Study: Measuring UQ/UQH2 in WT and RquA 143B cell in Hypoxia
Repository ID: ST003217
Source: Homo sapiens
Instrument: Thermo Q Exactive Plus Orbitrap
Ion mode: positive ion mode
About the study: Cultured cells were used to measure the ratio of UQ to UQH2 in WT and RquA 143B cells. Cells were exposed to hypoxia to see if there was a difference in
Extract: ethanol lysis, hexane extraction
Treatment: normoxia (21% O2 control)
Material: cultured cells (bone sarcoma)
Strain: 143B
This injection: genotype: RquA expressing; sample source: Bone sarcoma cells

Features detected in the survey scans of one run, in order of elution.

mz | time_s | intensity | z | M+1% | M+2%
886.545 | 35 | 4.9e4 | - | - | -
837.535 | 35 | 4.6e4 | - | - | -
925.508 | 35 | 4.1e4 | - | - | -
892.470 | 35 | 3.6e4 | - | - | -
806.456 | 35 | 3.5e4 | 1 | 74 | -
839.644 | 35 | 3.4e4 | - | - | -
685.436 | 36 | 6.4e4 | - | - | -
850.464 | 36 | 5.3e4 | - | - | -
849.473 | 36 | 5.2e4 | - | - | -
681.508 | 36 | 4.5e4 | - | - | -
848.485 | 36 | 6.6e4 | - | - | -
685.437 | 37 | 1.2e5 | - | - | -
631.628 | 37 | 7.5e4 | - | - | -
791.566 | 37 | 1.0e5 | - | - | -
849.482 | 37 | 5.0e4 | - | - | -
862.472 | 37 | 3.7e4 | - | - | -
837.643 | 37 | 4.1e4 | - | - | -
802.645 | 37 | 7.3e4 | - | - | -
860.501 | 37 | 3.9e4 | - | - | -
852.525 | 37 | 3.5e4 | - | - | -
833.593 | 38 | 3.6e4 | - | - | -
868.678 | 38 | 6.2e4 | - | - | -
803.654 | 38 | 3.8e4 | - | - | -
890.660 | 38 | 4.3e4 | - | - | -
850.670 | 38 | 7.5e4 | 1 | 47 | -
765.595 | 38 | 3.7e4 | - | - | -
654.551 | 38 | 3.4e4 | - | - | -
837.638 | 39 | 1.0e5 | - | - | -
840.641 | 39 | 7.4e4 | - | - | -
850.658 | 39 | 6.7e4 | - | - | -
757.549 | 39 | 7.5e4 | - | - | -
843.674 | 39 | 1.1e5 | - | - | -
717.547 | 39 | 7.2e4 | - | - | -
803.663 | 39 | 5.5e4 | - | - | -
833.583 | 39 | 3.4e4 | - | - | -
791.622 | 39 | 1.5e5 | - | - | -
890.685 | 39 | 5.4e4 | - | - | -
828.665 | 39 | 4.5e4 | - | - | -
851.666 | 39 | 3.8e4 | - | - | -
868.689 | 40 | 5.3e4 | - | - | -
765.544 | 40 | 4.5e4 | - | - | -
865.661 | 40 | 1.3e5 | - | - | -
840.663 | 40 | 7.9e4 | - | - | -
849.657 | 40 | 7.3e4 | - | - | -
741.536 | 40 | 4.2e4 | - | - | -
689.543 | 40 | 3.8e4 | - | - | -
878.540 | 40 | 3.5e4 | - | - | -
826.675 | 40 | 8.6e4 | - | - | -
647.459 | 40 | 1.1e5 | 1 | 50 | -
843.670 | 40 | 1.1e5 | - | - | -
681.511 | 40 | 5.7e4 | - | - | -
848.651 | 41 | 1.3e5 | - | - | -
839.650 | 41 | 1.0e5 | - | - | -
862.647 | 41 | 9.8e4 | - | - | -
765.596 | 41 | 4.7e4 | - | - | -
704.269 | 41 | 4.4e4 | - | - | -
869.683 | 41 | 3.7e4 | - | - | -
855.574 | 41 | 3.6e4 | - | - | -
739.547 | 41 | 1.7e5 | - | - | -
866.669 | 41 | 7.4e4 | - | - | -
757.567 | 41 | 6.0e4 | - | - | -
942.478 | 41 | 3.6e4 | - | - | -
613.612 | 41 | 1.5e5 | - | - | -
876.514 | 41 | 4.4e4 | - | - | -
764.622 | 41 | 1.8e5 | - | - | -
827.694 | 41 | 6.5e4 | - | - | -
852.695 | 41 | 5.7e4 | - | - | -
925.514 | 41 | 4.8e4 | - | - | -
846.489 | 41 | 3.6e4 | 1 | 78 | -
841.729 | 41 | 1.1e5 | - | - | -
829.701 | 41 | 6.5e4 | - | - | -
863.543 | 41 | 5.5e4 | - | - | -
802.666 | 42 | 1.1e5 | 1 | 45 | -
662.511 | 42 | 1.1e5 | - | - | -
843.684 | 42 | 1.1e5 | - | - | -
653.544 | 42 | 6.6e4 | - | - | -
925.503 | 42 | 4.4e4 | - | - | -
850.663 | 42 | 7.9e4 | 1 | 52 | -
828.666 | 42 | 5.3e4 | - | - | -
779.566 | 42 | 7.7e4 | - | - | -
688.528 | 42 | 6.7e4 | - | - | -
691.543 | 42 | 5.8e4 | - | - | -
840.576 | 42 | 5.7e4 | - | - | -
647.459 | 42 | 1.2e5 | - | - | -
843.671 | 42 | 9.4e4 | - | - | -
850.483 | 42 | 3.5e4 | - | - | -
903.568 | 42 | 3.8e4 | - | - | -
717.548 | 43 | 7.8e4 | - | - | -
850.674 | 43 | 7.2e4 | - | - | -
886.533 | 43 | 5.2e4 | - | - | -
633.641 | 43 | 4.9e4 | - | - | -
839.651 | 43 | 9.4e4 | 1 | 67 | -
838.661 | 44 | 1.8e5 | - | - | -
757.551 | 44 | 1.3e5 | - | - | -
712.529 | 44 | 4.6e4 | - | - | -
833.587 | 44 | 6.3e4 | - | - | -
846.648 | 44 | 5.2e4 | - | - | -
769.047 | 44 | 4.5e4 | 1 | 43 | -
841.566 | 44 | 4.4e4 | - | - | -
885.546 | 44 | 1.4e5 | - | - | -
